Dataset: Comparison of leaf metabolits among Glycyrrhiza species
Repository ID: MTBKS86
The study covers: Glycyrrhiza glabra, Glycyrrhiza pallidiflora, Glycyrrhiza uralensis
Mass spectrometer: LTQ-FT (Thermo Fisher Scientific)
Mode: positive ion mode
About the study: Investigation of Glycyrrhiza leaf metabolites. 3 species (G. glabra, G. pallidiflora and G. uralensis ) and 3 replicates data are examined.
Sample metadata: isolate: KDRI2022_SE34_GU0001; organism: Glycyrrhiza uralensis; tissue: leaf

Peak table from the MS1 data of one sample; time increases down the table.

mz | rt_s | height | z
276.053 | 1971 | 5.7e4 | -
315.542 | 1971 | 3.0e4 | -
307.994 | 1971 | 1.7e4 | -
275.550 | 1973 | 9.0e4 | -
1101.171 | 1973 | 8.7e4 | 1
308.001 | 1973 | 7.7e4 | 1
1120.175 | 1973 | 4.6e4 | 2
1159.378 | 1973 | 3.8e4 | -
379.039 | 1973 | 3.6e4 | -
573.097 | 1973 | 3.4e4 | -
846.130 | 1973 | 2.3e4 | -
1123.228 | 1973 | 2.3e4 | -
1395.222 | 1973 | 2.3e4 | 2
311.995 | 1973 | 2.2e4 | -
574.081 | 1973 | 2.1e4 | -
286.543 | 1973 | 2.0e4 | -
303.044 | 1973 | 1.9e4 | -
1101.121 | 1974 | 9.4e4 | 1
1123.153 | 1974 | 7.1e4 | 1
276.048 | 1974 | 6.1e4 | -
1118.228 | 1974 | 4.2e4 | 1
1123.100 | 1975 | 7.5e4 | 1
1126.192 | 1975 | 3.0e4 | -
286.537 | 1975 | 2.4e4 | -
286.543 | 1975 | 2.0e4 | -
561.569 | 1975 | 1.9e4 | 2
845.127 | 1977 | 5.0e4 | 2
575.091 | 1977 | 1.9e4 | -
235.177 | 1978 | 6.3e4 | -
1139.148 | 1978 | 4.9e4 | 1
573.077 | 1980 | 7.1e4 | -
315.542 | 1980 | 3.8e4 | -
286.545 | 1980 | 2.2e4 | -
574.067 | 1980 | 2.1e4 | 1
336.055 | 1980 | 2.0e4 | -
983.210 | 1982 | 3.8e4 | 1
1005.192 | 1982 | 2.7e4 | 1
271.188 | 1984 | 2.6e4 | -
433.100 | 1985 | 5.1e4 | 1
433.109 | 1985 | 3.9e4 | -
